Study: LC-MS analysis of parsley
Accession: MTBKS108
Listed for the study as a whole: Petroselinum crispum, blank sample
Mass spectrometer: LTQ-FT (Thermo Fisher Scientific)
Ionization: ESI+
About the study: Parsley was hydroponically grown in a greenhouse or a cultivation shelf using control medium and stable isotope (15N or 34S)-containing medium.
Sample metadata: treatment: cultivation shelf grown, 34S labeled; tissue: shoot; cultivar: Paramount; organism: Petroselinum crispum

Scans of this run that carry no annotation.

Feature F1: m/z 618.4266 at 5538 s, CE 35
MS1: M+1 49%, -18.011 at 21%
197.2489 11
207.0997 13
214.9739 8
221.2119 25
225.1105 14
233.2247 11
255.2225 22
271.3389 13
272.1936 8
289.1956 9
299.1835 14
335.2140 12
359.3734 9
365.3204 9
383.3458 11
397.4351 10
414.4103 8
476.7839 11
477.4514 14
490.1744 20
525.4327 11
526.7061 9
574.4070 8
581.4907 16
582.4003 68
585.8799 9
599.4473 57
600.4022 100

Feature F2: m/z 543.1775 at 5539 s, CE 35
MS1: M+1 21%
207.1972 12
247.0647 10
259.1459 12
266.8387 12
275.1287 11
327.2367 10
363.1658 6
367.4078 7
373.4486 7
375.1631 7
377.4258 10
411.3071 6
421.6791 6
423.1721 7
447.2310 7
455.2637 7
456.7302 7
469.6902 8
475.5494 7
478.5328 8
479.6597 6
482.4589 7
483.2607 23
493.2399 9
497.2612 12
507.4920 19
524.4127 100
525.4637 87

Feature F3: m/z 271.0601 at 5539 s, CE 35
121.0556 6
144.9963 6
152.9880 41
153.9561 4
163.1922 4
186.9888 5
196.9840 8
203.0127 100
211.0164 9
213.1308 6
225.1191 8
229.1354 22
242.1822 4
243.1001 9
253.2207 22

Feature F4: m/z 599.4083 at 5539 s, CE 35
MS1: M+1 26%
207.2140 9
209.1324 9
221.0772 32
247.2468 8
263.3147 6
273.2651 10
299.1953 11
313.3561 10
321.2672 10
349.2776 7
357.2615 5
364.3134 5
365.2550 6
373.2938 9
377.2401 6
387.2412 9
391.2800 10
393.3714 6
415.3436 6
431.3361 9
441.3483 7
489.5176 9
507.5551 100
525.3093 14
563.5594 16
580.4620 18
581.5197 87
582.4695 5

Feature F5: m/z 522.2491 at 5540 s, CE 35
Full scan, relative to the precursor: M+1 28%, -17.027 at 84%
184.0286 33
503.7002 18
504.4909 100
505.2394 47

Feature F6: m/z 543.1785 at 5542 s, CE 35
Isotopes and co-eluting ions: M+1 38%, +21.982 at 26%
267.3332 8
283.2778 6
291.3098 7
311.1699 9
325.1910 7
341.0654 6
350.2328 7
371.1862 8
390.4510 5
409.2690 6
411.7494 7
433.2891 6
435.2270 10
443.6985 11
455.4202 18
468.5420 8
469.4401 10
480.1880 6
483.2580 9
485.3538 8
493.0493 5
497.2325 6
511.4556 7
514.7017 5
523.7203 9
524.4811 62
525.4611 100
527.6620 6

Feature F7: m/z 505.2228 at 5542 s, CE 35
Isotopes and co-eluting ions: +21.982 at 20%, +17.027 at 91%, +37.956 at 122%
185.1381 12
215.1483 9
223.2070 15
244.9935 23
263.0951 27
265.1392 5
283.1340 5
301.1484 6
369.1314 15
381.2701 10
383.2674 44
395.2390 5
399.1848 25
431.3535 5
445.3596 14
446.7914 6
447.4445 7
469.1609 6
486.5664 21
487.3247 100
488.4002 14

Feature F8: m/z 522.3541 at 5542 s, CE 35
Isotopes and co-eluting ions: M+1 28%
184.0325 35
503.9142 20
504.5313 100
505.2228 42

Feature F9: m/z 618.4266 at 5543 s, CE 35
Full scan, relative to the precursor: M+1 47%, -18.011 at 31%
197.1448 12
207.0748 11
210.1419 11
221.0982 15
225.1197 13
235.2737 11
245.1945 11
255.1811 13
299.2334 12
336.3690 12
337.3194 15
341.2831 11
359.2805 12
391.3408 13
395.2401 12
399.7606 12
409.3989 25
455.5510 12
475.5783 13
490.3990 13
525.7029 29
564.4536 12
572.1035 15
581.7763 23
582.4717 50
585.3004 17
599.7090 100
600.6201 94

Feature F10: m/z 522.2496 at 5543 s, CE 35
184.0031 23
504.4362 100
505.3040 33

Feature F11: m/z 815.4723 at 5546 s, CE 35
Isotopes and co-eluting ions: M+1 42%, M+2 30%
347.3088 40
491.3916 79
503.5553 12
505.3010 16
506.2137 35
507.4044 21
519.3795 23
523.4503 28
527.0002 21
527.6091 19
529.3558 18
532.8868 19
534.4797 13
537.3134 53
549.4545 31
550.7477 14
565.4051 46
571.5676 30
651.5907 35
652.4751 43
653.4748 30
659.5279 22
673.4633 14
683.5101 13
711.1247 15
727.5815 15
796.5556 100
797.5640 91

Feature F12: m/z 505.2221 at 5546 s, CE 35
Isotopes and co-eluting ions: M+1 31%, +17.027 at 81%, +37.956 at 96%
185.0975 4
214.9754 7
223.2191 10
245.0914 24
263.1547 26
265.1963 7
300.9916 7
319.1693 5
337.2395 7
369.1858 7
375.1912 5
381.2331 10
383.2773 41
399.2063 21
412.2104 5
417.2947 4
423.1118 4
445.2601 6
446.4192 9
459.4835 4
486.6784 31
487.3500 100
488.3253 13

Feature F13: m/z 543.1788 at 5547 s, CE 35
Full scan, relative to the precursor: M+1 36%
211.1342 7
267.0176 9
293.3421 13
333.3286 6
375.2755 6
393.3787 13
403.4806 7
408.3409 5
409.4283 8
433.3287 13
443.2220 5
466.0707 6
473.4478 6
478.8495 7
482.3875 6
483.2182 9
483.9815 5
485.2526 6
486.2574 9
487.5056 10
492.8065 5
493.7975 11
497.2526 13
499.3637 10
506.4425 6
507.6055 8
524.4866 61
525.4795 100

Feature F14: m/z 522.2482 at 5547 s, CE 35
184.0889 32
503.9077 15
504.5231 100
505.3659 15

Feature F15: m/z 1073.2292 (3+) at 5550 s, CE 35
333.1566 52
438.2751 19
463.3739 38
481.4302 27
496.5865 90
498.4872 25
583.4446 26
636.6591 32
764.4642 20
787.6092 33
815.6702 24
821.2148 41
839.7208 23
855.9202 24
872.8228 24
873.9155 39
930.8345 22
942.8186 29
946.7622 19
947.5172 26
964.6101 57
987.0657 24
991.0676 20
1008.5234 25
1012.9155 22
1014.5325 18
1055.0479 100
1259.8890 32

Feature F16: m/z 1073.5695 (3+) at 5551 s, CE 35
415.5763 37
452.5520 100
509.3340 50
535.4771 39
553.8489 39
608.4379 26
671.2745 27
714.4282 26
731.6266 38
736.5038 40
747.0924 49
755.4927 33
816.8428 26
833.1951 99
871.9266 25
901.7732 43
911.5385 25
960.8875 33
996.0410 55
1010.9144 84
1033.3108 82
1037.6553 49
1043.2244 39
1043.9899 41
1055.4675 50
1348.2074 26
1509.9510 38
1768.2048 57

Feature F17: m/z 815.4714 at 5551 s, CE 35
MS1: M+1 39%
347.1348 41
471.3098 34
491.3961 75
505.2388 38
506.6591 27
507.4649 50
519.4367 31
523.4143 45
527.3021 38
537.4218 63
541.5833 27
549.4537 64
551.4889 28
589.4996 42
623.1298 28
643.5521 34
651.3962 53
652.4975 62
653.5759 29
663.2930 29
666.7272 26
675.4466 25
717.6786 41
771.6838 26
779.5103 28
796.4811 89
797.4957 100
798.1949 26

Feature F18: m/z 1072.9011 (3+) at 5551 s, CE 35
398.8323 21
496.6519 100
596.5493 83
598.0655 35
728.8553 36
744.1146 21
745.0883 42
761.6168 45
764.1840 89
771.0724 34
788.8857 54
798.3536 47
836.2087 21
858.6636 22
869.3184 56
914.5691 35
938.0513 33
942.8086 47
960.8127 31
965.7289 25
996.8723 74
1022.9374 72
1026.5679 50
1041.5466 72
1054.4977 100
1055.5862 48
1752.0245 69
1962.0819 34

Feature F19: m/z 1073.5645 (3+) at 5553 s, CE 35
409.7587 16
496.5013 100
508.2196 10
509.5179 18
633.0594 17
655.0616 9
763.6147 11
776.5776 18
784.3474 14
813.4353 9
857.3828 14
871.1516 12
885.7234 10
896.2133 17
935.0167 14
943.6389 19
960.6581 28
961.3439 19
1003.6117 11
1027.8823 31
1054.4641 20
1055.1870 30
1057.1495 48
1236.4091 30
1261.2268 48
1271.4507 21
1272.2007 18
1471.2299 13

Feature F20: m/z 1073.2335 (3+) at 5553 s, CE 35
329.4004 24
391.3151 44
496.3133 50
548.9927 49
604.9436 37
629.1642 33
730.6058 67
732.8165 35
742.6691 30
745.7179 30
751.6168 38
761.5170 36
776.9541 50
806.3234 37
836.6512 20
859.5161 22
869.4825 35
915.8582 35
942.8619 41
943.6288 26
960.7552 31
986.5496 42
1012.2198 21
1025.5890 65
1038.7205 25
1054.8652 44
1055.5140 100
1235.9783 55

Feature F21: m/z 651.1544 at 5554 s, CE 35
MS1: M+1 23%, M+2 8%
271.0643 100
433.1251 6
475.2739 5
519.1304 64
565.2178 4

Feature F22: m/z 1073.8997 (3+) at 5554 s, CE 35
399.2150 23
463.2053 32
496.4151 80
497.3685 41
547.3673 36
551.5271 47
603.1744 30
638.7313 32
647.6732 24
657.2529 34
686.3829 33
815.5657 25
829.6693 33
835.6005 38
870.3276 24
960.7916 29
1012.0754 31
1029.0052 62
1033.3782 49
1043.4788 21
1055.6689 100
1056.6689 26
1216.3816 23
1356.9061 29
1406.9098 57
1450.2101 74
1462.9067 30
1576.2955 23

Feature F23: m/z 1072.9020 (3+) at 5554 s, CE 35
400.2418 15
496.7912 14
584.5481 46
589.7053 31
612.1346 29
649.1590 14
662.6497 15
735.8026 16
741.7083 43
770.6403 21
798.5751 26
799.2915 20
801.3004 16
816.6815 32
867.7153 13
914.9785 19
934.0142 39
960.9521 46
975.3047 45
1002.6387 21
1012.8558 33
1013.9650 17
1026.5833 25
1028.3253 58
1054.8256 100
1107.7517 35
1550.4169 28
1577.1024 21

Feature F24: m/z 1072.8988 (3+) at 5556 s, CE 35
419.3133 11
471.4842 18
507.9506 23
527.8113 24
565.4524 34
587.8413 30
596.4095 11
612.6991 44
693.3645 14
735.3416 13
792.2098 23
798.2297 13
879.9424 18
888.1104 11
894.7814 15
898.6750 17
945.1741 18
946.6558 10
960.8473 100
970.8179 21
999.7236 33
1012.7950 21
1022.7914 11
1025.9670 15
1027.7444 14
1030.9760 72
1038.7732 37
1053.8683 21

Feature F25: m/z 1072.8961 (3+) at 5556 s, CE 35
366.4218 34
372.9618 23
484.5204 22
496.4597 74
497.4537 49
498.3381 30
639.3298 16
713.7991 28
733.5906 18
739.5027 41
755.6954 18
759.7103 16
826.5282 22
855.5966 18
885.7443 52
909.6709 45
961.6897 16
971.0194 42
988.8185 17
1001.3097 15
1011.4834 27
1021.5409 17
1028.1051 25
1043.4558 35
1055.0618 53
1055.7578 100
1074.7656 20
1507.9017 16

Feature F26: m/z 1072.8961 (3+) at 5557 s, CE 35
374.2503 24
496.5726 37
587.2892 9
680.2037 15
740.8157 15
743.6171 34
790.0229 23
798.5146 100
805.9576 12
819.3844 14
845.3529 9
854.2260 66
884.8246 47
892.7070 16
894.8431 53
909.9880 54
929.3527 16
960.2454 82
960.8745 47
998.8164 51
1016.6768 35
1037.1086 41
1054.1687 43
1055.7383 43
1056.6503 19
1090.7933 50

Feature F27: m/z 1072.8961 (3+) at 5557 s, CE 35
402.9694 45
471.4258 45
486.3422 72
500.5665 44
551.3297 46
578.8988 41
585.3034 60
715.4183 79
731.6846 38
829.7511 54
831.5460 43
835.0690 49
839.4872 52
844.7915 93
871.5341 38
881.4204 36
885.3562 94
935.6345 57
939.5690 50
943.6339 58
998.7092 42
1000.9048 48
1033.1687 94
1034.5748 44
1055.6669 100
1216.9156 43
1351.0221 50
1825.7421 45

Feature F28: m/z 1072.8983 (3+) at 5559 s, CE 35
388.2920 20
453.2489 13
496.5936 46
540.3737 14
625.5554 15
668.4027 29
671.0206 20
727.5320 32
729.5784 22
774.3277 34
791.2123 31
798.6428 14
868.7174 16
913.3661 23
922.4811 20
933.9232 20
973.8621 19
985.8220 15
1000.8610 22
1030.8037 16
1055.8461 100
1129.2012 18
1217.3568 61
1291.6537 21
1357.4066 26
1393.2181 39
1407.3428 35
1455.9585 17

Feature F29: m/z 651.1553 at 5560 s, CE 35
271.0727 100
433.0376 5
519.1301 58
565.2495 7
632.5980 4

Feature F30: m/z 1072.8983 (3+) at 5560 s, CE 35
419.3057 27
496.4321 20
745.3736 23
752.2302 17
797.5400 19
798.5588 21
868.6373 18
889.6614 18
897.6853 18
924.8479 19
939.3140 35
941.1399 17
960.8911 42
961.8109 27
966.9517 20
1001.1576 34
1029.9089 18
1034.2568 39
1043.6129 17
1055.6893 100
1056.8397 23
1119.5402 19
1219.3068 37
1305.1942 29
1350.5524 18
1351.3705 34
1393.8511 30
1551.1063 18

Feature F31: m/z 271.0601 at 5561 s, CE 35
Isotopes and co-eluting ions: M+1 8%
119.0047 6
120.9421 8
145.0138 8
152.9812 66
154.0328 4
159.1017 5
163.0237 5
185.1014 5
187.0332 6
197.0721 8
203.0184 100
210.9114 7
213.2692 4
215.0814 8
225.0777 19
228.1280 10
229.0838 30
229.9093 10
243.0705 23
252.2485 13
253.1291 39
255.2422 4
256.2372 4

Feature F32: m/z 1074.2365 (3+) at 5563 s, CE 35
497.4598 35
624.7026 39
659.5972 41
675.3725 70
702.6643 67
716.0714 55
778.4092 39
831.3066 37
856.2280 54
917.4550 33
925.6593 39
960.7323 100
1014.6438 51
1034.6140 52
1045.7842 41
1055.5728 84
1056.7915 36
1057.5188 42
1075.8174 33
1105.6167 79
1156.4360 40
1209.0988 48
1217.6381 45
1218.7217 71
1222.4874 63
1350.5609 43
1365.5267 33
1472.4999 62

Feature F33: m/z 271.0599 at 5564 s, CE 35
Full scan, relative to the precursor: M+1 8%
118.9060 4
132.9631 5
144.9545 11
147.0242 8
153.0656 82
159.0018 6
163.0473 7
177.0596 6
184.8924 5
187.0854 8
197.1476 11
198.8846 8
201.1703 6
203.1475 100
211.1160 10
213.1506 10
214.2333 5
215.1626 20
225.0884 12
227.1999 4
228.1646 15
229.1696 41
230.1006 8
243.1037 24
252.2754 17
253.2329 37
254.1956 7
255.0325 7

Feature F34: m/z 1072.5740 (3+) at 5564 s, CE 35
463.5367 46
496.4487 24
501.9903 67
510.3802 16
520.4606 23
561.2578 25
623.5758 40
684.3446 42
716.6688 31
717.8340 10
730.2521 39
755.2766 16
773.9881 42
793.9724 20
919.4708 19
924.5216 15
935.6843 27
967.7017 24
985.0857 44
1035.8511 27
1054.7360 100
1234.7795 20

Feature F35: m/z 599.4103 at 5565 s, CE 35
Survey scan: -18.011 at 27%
221.1363 30
237.1307 5
261.1197 5
263.2603 8
281.2496 7
299.3523 5
319.1304 5
327.3992 5
363.2089 7
364.3586 7
365.3334 7
377.1875 8
379.3037 6
391.4473 10
419.3430 6
427.2944 8
433.3546 5
441.5209 8
473.2861 5
489.4742 9
493.4714 8
507.4033 100
525.3657 7
541.5322 5
555.5696 6
563.4216 20
580.6757 24
581.4861 80

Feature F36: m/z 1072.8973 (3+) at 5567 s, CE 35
541.5237 28
658.5737 28
756.6282 28
817.5707 37
824.6348 25
829.5933 24
840.9139 24
885.6870 22
911.5769 36
915.2456 27
918.2915 24
929.4476 21
934.5013 25
935.1162 71
960.2830 54
1001.0541 100
1019.6353 33
1038.7544 30
1044.5405 24
1055.5417 35
1128.3826 40
1219.2660 95
1221.8574 21
1350.5416 30
1351.4520 23
1357.7980 33
1472.0134 59
1582.9769 23

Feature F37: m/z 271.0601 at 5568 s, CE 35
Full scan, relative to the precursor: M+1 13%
119.0037 6
123.1142 4
133.1307 4
144.9739 5
153.0003 57
163.1108 4
173.0358 5
187.1431 8
200.9767 4
203.0480 100
211.1094 5
213.0294 10
215.2487 7
225.1393 5
228.1403 7
229.1136 21
243.2655 13
252.1548 9
253.1905 31
256.2178 4

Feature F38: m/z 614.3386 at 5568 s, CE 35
237.2759 7
277.0980 11
355.3195 10
385.2537 8
396.3994 9
447.2413 7
471.4411 6
479.3721 9
483.2498 11
488.4079 9
510.1489 7
539.5170 6
541.1530 6
545.5159 6
552.3115 9
553.4097 23
554.3005 12
566.4393 6
567.3613 8
568.4772 7
569.5847 8
577.6636 18
581.5125 10
584.3504 7
595.4662 100
596.3890 56
597.1454 22
598.8728 6

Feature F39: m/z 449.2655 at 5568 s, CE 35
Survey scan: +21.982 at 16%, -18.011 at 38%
245.2482 6
277.2557 8
287.2892 6
293.1013 4
337.3369 11
386.0611 5
387.2084 6
389.3272 9
391.3437 13
403.3439 6
405.1758 6
413.1661 9
431.3798 100
432.9627 5

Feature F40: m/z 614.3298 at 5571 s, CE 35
282.2085 8
283.1653 12
284.9442 10
303.3181 8
327.0469 9
363.2442 14
391.9785 13
405.4188 8
408.2535 18
431.1217 10
457.1425 9
493.4808 13
525.4356 10
532.3908 11
533.5206 8
539.1679 7
541.6450 7
552.8062 15
553.4655 33
554.4117 12
567.2980 7
569.4769 9
577.4033 16
578.6693 8
581.5433 11
585.4370 11
595.3596 100
596.5070 72

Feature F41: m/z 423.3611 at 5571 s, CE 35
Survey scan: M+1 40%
133.0447 8
147.0819 10
149.0513 9
159.0861 7
161.1504 8
175.1380 6
189.1808 19
191.1903 7
201.1265 9
203.2059 35
205.1845 14
215.1949 12
217.2468 10
233.1137 7
255.1761 6
257.1731 8
271.2777 11
285.3579 10
287.2842 15
301.1915 7
313.3094 10
327.2837 10
339.3658 9
367.3069 7
381.4529 7
387.3300 7
404.2708 11
405.4632 100

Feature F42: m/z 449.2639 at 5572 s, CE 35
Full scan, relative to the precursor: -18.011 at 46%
169.1285 7
181.1930 7
245.0544 7
275.3210 5
287.1480 9
319.3436 6
345.0892 4
347.4268 7
351.3070 9
361.3503 5
375.3762 8
388.9308 8
390.8557 4
403.2455 11
404.9307 5
413.1629 10
421.1897 7
430.4921 37
431.3039 100
439.8170 5

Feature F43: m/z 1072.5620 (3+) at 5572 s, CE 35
386.2470 12
562.3562 25
607.5287 32
658.6550 23
670.6899 22
735.2299 15
759.2738 24
771.3231 39
774.4975 82
788.2293 73
793.8021 41
799.7911 35
804.2062 37
815.8199 23
898.0573 76
942.6812 20
943.8375 14
965.9230 63
985.7998 22
1013.0206 26
1028.2522 95
1036.4478 65
1053.4031 34
1054.4343 100

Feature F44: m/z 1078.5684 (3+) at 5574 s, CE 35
365.1728 32
497.9304 26
612.3709 25
662.7134 44
668.2966 100
678.3409 52
699.5615 45
707.7117 25
712.3250 38
743.4112 54
754.8151 25
797.9143 42
876.2015 23
889.7448 35
891.6709 68
906.0686 55
925.2269 27
931.6067 44
936.9156 70
941.7524 23
958.7587 35
967.8740 38
969.6652 45
978.6758 47
998.8698 42
1034.7899 97
1060.5753 99
1062.1121 72

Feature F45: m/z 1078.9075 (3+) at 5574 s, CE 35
413.2161 12
441.6973 10
451.8033 13
475.5952 16
486.2077 49
489.4689 29
575.7357 10
601.8062 100
617.4097 24
627.3242 24
673.3402 96
798.6245 16
799.6295 32
848.7202 26
904.1715 64
915.6074 57
920.8713 35
922.2740 56
969.5786 28
988.7769 15
1002.6648 25
1032.8259 23
1042.5627 66
1060.7925 31
1372.1860 49
1373.4575 16
1478.9271 44
1886.7272 11

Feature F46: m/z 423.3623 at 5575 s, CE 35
133.0744 8
147.0374 11
149.1695 7
189.1432 21
191.1548 8
201.1584 13
203.1996 35
205.1624 11
215.2263 12
217.2502 12
229.1505 6
231.1305 7
233.1514 16
243.3054 6
247.2135 12
269.2909 8
273.2277 7
285.2388 12
287.2951 11
299.2828 7
311.3329 6
313.3585 6
339.2675 8
349.3908 7
353.2672 6
367.4041 8
381.4001 8
405.3810 100

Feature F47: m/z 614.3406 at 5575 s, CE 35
261.0397 11
262.9367 11
277.2177 11
289.2221 12
343.2683 8
353.2710 11
363.1871 12
367.4106 11
385.3195 12
423.2960 16
439.2600 9
503.6508 8
521.2607 10
532.9642 13
549.2970 11
550.9424 8
553.4715 46
554.4260 12
555.4329 9
567.6191 23
568.5175 8
569.4012 16
577.5463 20
585.0031 10
586.0346 18
595.4268 100
596.4052 54
597.2169 18

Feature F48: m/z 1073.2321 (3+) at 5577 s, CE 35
355.4158 28
366.3551 30
383.0110 20
384.1897 30
397.9664 35
402.5720 18
419.2192 21
497.6755 27
525.1838 28
540.4688 20
621.6951 21
641.7357 21
727.6112 37
742.0331 23
747.3319 21
753.1188 24
770.7482 20
781.5135 39
788.5065 19
798.4362 18
855.7961 23
960.6582 100
971.9587 43
999.4594 24
1003.8051 20
1012.9780 20
1020.8572 26
1041.9404 25

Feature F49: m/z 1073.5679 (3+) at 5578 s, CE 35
454.4461 34
501.3012 21
533.6179 19
544.4009 19
612.2836 29
687.5656 24
715.8427 27
743.6281 24
781.8151 51
782.5978 30
795.7858 28
828.3411 20
856.7255 27
858.4672 21
873.7062 35
885.4637 37
925.7513 21
960.6248 100
962.0612 60
985.6954 21
1013.0825 23
1014.8096 29
1038.7236 19
1043.6277 29
1055.1663 58
1056.1807 68
1221.4219 31
1350.0281 30

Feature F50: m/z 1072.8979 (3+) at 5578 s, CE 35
358.3704 52
415.1417 22
472.3853 31
516.3533 36
624.7220 27
663.2623 67
692.3861 27
724.4551 78
740.4799 94
747.6131 47
760.1917 25
774.7909 23
778.7296 41
779.7472 24
798.2988 91
800.2805 40
816.5052 21
871.6587 24
922.3077 33
923.3739 40
942.7991 51
960.5707 55
988.0558 35
1010.8820 29
1026.1615 32
1029.4448 100
1054.2407 37
1057.1372 51

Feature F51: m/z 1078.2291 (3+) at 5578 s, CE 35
471.4518 20
582.6298 47
653.5343 31
702.3939 26
738.5764 100
769.6962 34
782.4414 32
798.4277 30
822.3024 32
851.9163 20
860.6467 36
873.6776 19
892.5720 68
902.9191 21
916.7692 27
964.6531 22
966.0375 28
975.5944 55
1014.7305 23
1031.3220 53
1049.0225 36
1061.6465 20
1072.0039 23
1171.4504 63
1279.8679 22
1346.6426 33
1347.3031 34
1739.7990 30
